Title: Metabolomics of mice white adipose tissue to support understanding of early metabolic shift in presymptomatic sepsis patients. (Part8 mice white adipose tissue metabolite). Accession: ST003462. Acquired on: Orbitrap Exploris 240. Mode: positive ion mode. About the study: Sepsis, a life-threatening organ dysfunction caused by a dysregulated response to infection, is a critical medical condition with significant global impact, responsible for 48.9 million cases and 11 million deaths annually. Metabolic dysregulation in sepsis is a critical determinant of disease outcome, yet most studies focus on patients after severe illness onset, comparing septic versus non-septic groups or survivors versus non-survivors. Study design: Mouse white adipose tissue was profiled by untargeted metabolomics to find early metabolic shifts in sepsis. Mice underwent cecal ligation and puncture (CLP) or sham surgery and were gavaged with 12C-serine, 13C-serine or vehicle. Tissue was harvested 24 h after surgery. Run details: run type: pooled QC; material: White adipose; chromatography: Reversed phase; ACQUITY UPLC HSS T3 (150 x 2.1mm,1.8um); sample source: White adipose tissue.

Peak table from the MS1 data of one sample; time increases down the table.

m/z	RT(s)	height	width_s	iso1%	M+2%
615.455	636	7.4e4	21	-	-
379.238	636	8.5e5	4	25	-
408.368	636	8.2e5	5	23	-
250.086	636	5.5e5	4	-	-
493.280	636	3.9e5	5	26	-
515.262	636	3.7e5	5	32	-
362.211	636	3.1e5	5	29	-
241.216	636	2.2e5	6	-	-
384.194	636	2.1e5	4	-	-
391.342	636	1.7e5	5	-	-
531.237	636	1.5e5	5	-	-
277.180	636	1.0e5	69	-	-
413.324	636	9.2e4	4	-	-
463.342	636	8.7e4	3	-	-
253.180	636	8.3e4	55	-	-
672.411	636	7.5e4	9	-	-
556.442	637	5.1e5	11	-	-
546.355	637	1.4e5	4	-	-
477.301	637	1.2e5	49	62	-
441.330	637	1.1e5	5	-	-
457.400	637	8.6e4	3	-	-
653.407	637	7.4e4	12	-	-
350.327	637	7.3e4	5	-	-
512.416	638	5.7e5	6	38	-
173.117	638	2.3e5	10	-	-
352.246	638	1.3e5	4	-	-
187.133	638	9.5e4	9	-	-
572.454	638	9.0e4	3	-	-
85.101	638	8.7e4	7	-	-
143.107	638	8.4e4	13	-	-
194.115	638	6.1e5	7	-	-
188.128	638	2.3e5	6	-	-
341.209	638	1.6e5	3	-	-
211.206	638	9.1e4	5	-	-
97.101	638	8.0e4	34	-	-
249.206	638	8.0e4	10	-	-
303.253	639	9.1e5	4	15	-
285.242	639	8.1e5	5	17	-
172.133	639	7.7e5	7	10	-
189.112	639	1.4e5	10	-	-
320.279	639	1.2e5	4	-	-
135.080	639	1.1e5	14	-	-
491.309	639	1.0e5	36	-	-
565.855	639	9.2e4	11	-	-
210.110	639	8.6e4	4	-	-
135.102	639	8.2e4	17	-	-
119.086	639	8.0e4	13	-	-
115.039	640	1.4e5	29	-	-
142.123	640	9.8e4	5	-	-
190.988	640	9.4e4	6	-	-
174.962	640	7.7e4	45	-	-
424.363	640	3.8e5	11	-	-
363.310	640	7.9e4	4	-	-
609.881	640	7.8e4	11	-	-
336.311	640	7.4e4	3	-	-
749.463	641	1.6e5	5	90	-
776.573	641	9.2e4	11	-	-
733.551	642	7.8e4	4	-	-
727.450	642	2.3e5	5	75	-
337.272	642	7.6e4	53	-	-
452.395	643	8.9e5	5	26	-
261.221	643	1.7e5	5	-	-
257.248	643	8.9e4	9	-	-
87.085	643	7.6e4	3	-	-
532.351	644	8.4e5	5	23	-
688.521	644	2.8e5	6	-	-
401.338	644	1.8e5	5	-	-
559.289	644	1.5e5	5	-	-
457.350	644	1.5e5	4	-	-
701.409	644	1.3e5	74	-	-
705.437	644	2.8e5	5	84	-
645.499	645	1.5e5	4	-	-
528.767	645	7.6e4	21	-	-
106.086	645	7.3e4	7	-	-
136.990	645	8.4e4	40	-	-
70.065	645	8.2e4	34	-	-
99.080	645	8.0e4	59	-	-
368.425	646	3.2e5	67	-	-
661.411	647	4.9e5	6	84	-
683.424	647	3.9e5	6	93	-
483.377	647	1.1e5	26	-	-
285.206	647	7.4e4	14	-	-
134.959	647	9.3e4	76	-	-
639.398	649	6.6e5	6	76	-
699.267	649	3.1e5	103	-	-
557.445	649	1.6e5	6	-	-
529.382	649	1.3e5	3	-	-
246.862	649	9.1e4	225	-	-
631.393	649	7.6e4	12	-	-
535.335	649	8.9e4	7	-	-
213.160	649	7.3e4	22	-	-
207.159	649	7.3e4	22	-	-
150.112	649	7.3e4	8	-	-
496.421	650	8.5e5	5	29	-
678.338	650	4.5e5	100	-	-
576.378	650	3.7e5	5	31	-
87.084	650	2.0e5	19	-	-
503.887	650	1.3e5	22	-	-
760.542	650	1.0e5	3	-	-
617.385	651	7.6e5	7	76	-
468.389	651	5.2e5	5	28	-
507.369	651	1.3e5	5	66	-
358.308	651	1.1e5	11	-	-
716.516	651	1.0e5	5	-	-
472.780	651	9.6e4	61	-	-
258.214	651	9.0e4	68	-	-
337.330	651	8.4e4	11	-	-
154.123	651	7.5e4	13	-	-
87.085	651	1.7e5	3	-	-
485.356	651	1.3e5	5	-	-
369.428	651	1.0e5	65	-	-
319.284	651	8.5e4	26	-	-
281.247	652	1.6e5	32	-	-
257.247	652	8.4e4	13	-	-
268.227	652	7.3e4	12	-	-
336.326	653	3.1e5	12	-	-
467.875	653	9.8e4	32	-	-
679.341	653	8.9e4	51	-	-
183.174	653	8.4e4	26	-	-
243.195	653	8.0e4	16	-	-
602.429	653	7.6e4	3	-	-
363.310	653	8.4e4	5	-	-
143.070	653	8.4e4	12	-	-
672.490	654	1.6e5	5	-	-
463.343	654	1.5e5	5	48	-
337.932	654	7.3e4	6	-	-
365.303	655	1.0e5	31	-	-
402.358	655	7.9e4	28	-	-
631.392	655	7.4e4	3	-	-
628.463	655	1.8e5	11	35	-
291.232	655	8.9e4	5	-	-
244.191	655	8.8e4	111	-	-
518.813	655	7.2e4	18	-	-
441.330	656	1.6e5	5	72	-
558.403	656	1.2e5	6	63	-
702.536	656	7.3e4	7	-	-
540.447	657	4.6e5	5	33	-
620.404	657	2.2e5	5	-	-
504.389	657	1.2e5	12	-	-
536.390	657	1.1e5	8	70	-
658.510	657	9.0e4	16	-	-
580.416	657	7.9e4	7	-	-
624.236	657	7.7e4	17	-	-
517.778	657	7.4e4	5	-	-
551.345	657	8.4e5	6	76	-
399.358	657	4.8e5	5	27	-
691.350	657	1.4e5	76	-	-
820.599	657	1.1e5	3	-	-
421.340	658	8.7e4	4	-	-
193.122	658	8.3e4	52	-	-
529.332	659	8.3e5	6	64	-
776.573	659	2.0e5	5	46	-
584.437	659	1.9e5	6	-	-
193.143	659	8.4e4	178	-	-
468.290	659	1.3e5	5	-	-
397.304	659	1.0e5	4	-	-
461.363	659	8.3e4	20	-	-
177.956	659	7.3e4	13	-	-
683.293	660	6.4e5	114	-	-
732.547	660	2.9e5	5	53	-
255.158	660	7.5e4	17	-	-
540.411	661	2.0e5	11	-	-
521.829	661	8.6e4	46	-	-
507.319	661	6.3e5	5	60	-
492.364	661	1.2e5	5	-	-
469.295	661	9.6e4	15	-	-
514.377	661	9.0e4	10	76	-
786.601	661	8.4e4	10	-	-
532.710	661	7.3e4	8	-	-
253.214	662	6.3e5	5	18	-
688.521	662	4.5e5	5	35	-
584.473	662	2.1e5	6	45	-
237.221	662	1.8e5	6	-	-
700.263	662	1.2e5	96	-	-
242.248	662	8.8e4	3	-	-
565.855	662	8.3e4	21	-	-
189.112	662	7.7e4	14	-	-
277.214	662	7.6e4	3	-	-
255.232	663	4.0e5	7	-	-
664.427	663	1.4e5	3	-	-
86.060	663	9.6e4	34	-	-
528.767	663	7.5e4	7	-	-
187.133	663	7.4e4	27	-	-
75.811	663	7.3e4	64	-	-
644.495	663	5.9e5	5	31	-
952.578	663	2.2e5	6	67	-
716.516	663	1.0e5	7	-	-
470.350	663	1.0e5	4	-	-
215.126	663	8.0e4	10	-	-
485.306	664	3.7e5	6	25	-
496.385	664	1.9e5	5	-	-
167.034	664	9.8e4	10	-	-
185.154	664	7.6e4	8	-	-
71.086	665	2.4e5	18	-	-
684.297	665	1.2e5	64	-	-
698.264	665	9.0e5	118	-	-
600.468	665	7.5e5	5	35	-
661.312	665	2.9e5	100	-	-
544.338	665	1.4e5	5	-	-
422.327	665	1.4e5	11	-	-
286.274	665	1.1e5	8	-	-
113.132	665	9.1e4	11	-	-
193.970	665	8.6e4	78	-	-
491.309	665	8.3e4	6	-	-
908.552	666	3.4e5	5	57	24
414.270	666	2.7e5	11	-	-
429.240	666	1.7e5	10	-	-
708.456	666	1.3e5	4	-	-
463.293	666	1.2e5	5	-	-
496.340	666	1.1e5	5	-	-
199.126	666	7.9e4	14	-	-
312.362	667	1.7e5	10	-	-
672.490	667	1.5e5	6	-	-
144.983	667	1.0e5	134	-	-
587.869	667	7.5e4	6	-	-
556.442	667	9.1e5	5	32	-
660.308	667	8.9e5	116	-	-
115.039	667	1.4e5	16	-	-
452.358	667	9.8e4	11	-	-
358.368	668	2.0e5	5	-	-
864.526	669	4.4e5	6	51	20
352.321	669	8.6e4	6	-	-
98.079	669	8.2e4	33	-	-
752.482	669	1.1e5	4	-	-
492.364	670	1.0e5	17	-	-
143.070	670	8.0e4	12	-	-
820.500	671	4.3e5	6	61	20
292.285	671	3.3e5	5	-	-
313.310	671	7.4e4	33	-	-
177.956	671	7.2e4	25	-	-
659.287	672	2.8e5	5	-	-
584.437	672	1.9e5	7	-	-
297.241	672	1.9e5	7	-	-
407.337	672	1.2e5	5	-	-
675.261	672	1.1e5	4	-	-
203.081	672	9.6e4	22	-	-
637.305	672	3.0e5	5	39	-
512.316	672	1.4e5	5	-	-
85.101	672	8.2e4	63	-	-
363.311	673	6.5e5	5	21	-
776.473	673	4.3e5	6	55	-
513.321	673	9.9e4	15	-	-
336.311	674	7.0e5	5	23	-
389.306	674	1.0e5	3	-	-
257.248	674	7.6e4	8	-	-
469.296	674	8.2e4	14	-	-
255.158	674	8.1e4	99	-	-
267.231	675	9.5e4	43	-	-
331.889	675	7.7e4	11	-	-
732.447	676	3.6e5	7	52	-
694.496	676	1.4e5	67	-	-
411.319	676	1.1e5	3	-	-
529.332	676	7.7e4	6	-	-
174.962	676	8.2e4	26	-	-
269.248	677	3.4e5	7	22	-
556.342	677	1.6e5	6	-	-
309.240	677	1.1e5	15	-	-
470.351	677	1.0e5	13	-	-
135.117	677	7.8e4	37	-	-
315.253	678	8.8e4	10	-	-
556.442	678	8.3e4	11	-	-
615.456	678	7.6e4	3	-	-
688.421	678	2.9e5	7	61	-
557.348	678	1.3e5	7	-	-
323.916	678	8.2e4	9	-	-
150.113	678	7.5e4	11	-	-
609.881	678	7.5e4	3	-	-
280.263	679	2.2e5	5	-	-
644.395	680	2.6e5	6	58	-
600.368	680	1.6e5	6	-	-
115.039	680	1.5e5	30	-	-
601.373	680	1.3e5	10	-	-
189.112	680	8.7e4	31	-	-
197.154	680	8.6e4	15	-	-
349.237	680	1.8e5	5	-	-
448.335	680	9.0e4	9	-	-
551.345	680	7.5e4	14	-	-
361.222	680	7.3e4	16	-	-
479.371	681	9.1e4	28	-	-
521.829	681	9.0e4	20	-	-
452.358	681	8.4e4	6	-	-
543.842	681	7.5e4	6	-	-
790.588	682	1.4e5	9	-	-
426.324	682	1.3e5	16	59	-
478.368	682	7.6e4	11	-	-
404.311	682	1.1e5	7	-	-
87.085	682	1.1e5	28	-	-
491.309	684	1.1e5	13	-	-
86.060	684	8.6e4	62	-	-
148.097	684	7.9e4	14	-	-
565.855	684	7.5e4	7	-	-
243.195	684	7.3e4	23	-	-
215.126	684	7.3e4	30	-	-
746.562	685	3.2e5	8	31	-
446.802	685	8.8e4	130	-	-
213.185	685	7.3e4	41	-	-
289.274	686	2.1e5	22	-	-
702.536	686	4.3e5	8	41	-
684.203	686	7.3e4	15	-	-
179.107	687	9.5e4	112	-	-
658.510	688	5.7e5	8	35	-
554.410	688	1.8e5	21	-	-
665.460	688	1.4e5	166	-	-
415.211	688	7.3e4	39	-	-
89.964	688	7.2e4	12	-	-
111.080	689	8.0e4	105	-	-
503.799	689	7.8e4	26	-	-
359.243	689	7.6e4	28	-	-
614.484	691	6.7e5	9	35	9
492.364	692	8.2e4	5	-	-
187.133	692	8.2e4	18	-	-
237.185	692	8.2e4	19	-	-
601.374	692	7.3e4	6	-	-
570.458	692	7.4e5	8	39	-
548.452	692	2.1e5	34	38	-
513.415	692	1.8e5	20	-	-
336.326	692	7.3e4	26	-	-
553.407	693	4.5e5	26	-	-
557.348	693	8.8e4	6	-	-
136.990	693	7.9e4	34	-	-
573.358	693	7.6e4	26	-	-
253.143	694	7.3e4	60	-	-
470.351	694	8.1e4	13	-	-
113.096	694	7.2e4	45	-	-
158.962	695	8.7e4	9	-	-
300.290	695	8.5e4	30	-	-
526.431	695	8.4e5	9	31	-
163.075	695	8.4e4	11	-	-
522.355	696	3.8e5	6	27	-
703.540	696	1.0e5	5	-	-
482.405	697	7.7e5	8	31	-
543.842	697	8.2e4	9	-	-
269.211	697	8.0e4	31	-	-
513.322	697	7.4e4	14	-	-
340.358	697	1.9e5	22	-	-
467.875	697	9.3e4	77	-	-
243.195	697	7.9e4	14	-	-
538.539	698	7.5e4	12	-	-
438.379	699	5.5e5	9	-	-
255.232	699	4.4e5	7	18	-
371.363	699	3.3e5	5	-	-
277.214	699	1.0e5	4	-	-
404.312	699	8.7e4	6	-	-
272.258	699	2.2e5	7	-	-
237.221	699	1.5e5	6	-	-
469.296	699	8.0e4	5	-	-
394.353	700	2.6e5	11	-	-
139.112	700	9.2e4	95	-	-
315.253	701	4.9e5	5	17	-
377.326	701	1.3e5	11	-	-
337.235	701	8.3e4	5	-	-
579.361	701	8.1e4	10	-	-
587.868	701	7.7e4	17	-	-
358.274	701	7.6e4	3	-	-
361.222	701	7.5e4	7	-	-
339.251	701	7.4e4	5	-	-
197.154	702	7.8e4	21	-	-
241.180	702	7.7e4	13	-	-
393.298	703	2.7e5	11	25	-
551.345	703	9.6e4	36	-	-
388.342	703	8.7e4	11	-	-
624.236	703	8.1e4	36	-	-
84.044	703	8.0e4	82	-	-
469.329	703	7.4e4	47	-	-
402.358	703	1.2e5	16	-	-
746.563	704	2.9e5	8	36	-
270.315	705	1.4e5	7	-	-
535.335	705	9.6e4	51	-	-
444.405	705	9.4e4	22	-	-
323.916	705	8.3e4	25	-	-
554.176	705	5.7e5	5	56	35
702.536	705	4.0e5	7	37	-
371.101	705	3.5e5	6	31	22
537.149	705	1.1e5	3	-	-
197.117	705	8.5e4	6	-	-
555.353	705	7.3e4	5	-	-
380.337	706	8.2e4	69	-	-
177.956	706	7.7e4	15	-	-
311.164	707	3.0e5	6	24	-
659.513	707	2.0e5	7	-	-
517.779	707	8.2e4	50	-	-
774.557	707	8.0e4	7	-	-
503.799	707	7.2e4	28	-	-
427.378	708	2.5e5	39	-	-
193.159	708	8.3e4	5	-	-
496.421	708	7.9e4	13	-	-
179.070	709	1.0e5	6	-	-
161.060	709	8.6e4	6	-	-
331.889	709	8.5e4	76	-	-
253.180	709	7.8e4	36	-	-
109.065	709	7.5e4	18	-	-
614.484	709	6.6e5	7	31	-
631.393	709	7.5e4	4	-	-
430.389	710	7.2e5	6	30	-
369.384	710	2.5e5	7	-	-
528.768	710	7.5e4	18	-	-
449.360	711	9.7e4	36	-	-
609.380	711	1.0e5	62	-	-
154.123	711	7.8e4	20	-	-
570.458	712	7.2e5	7	35	-
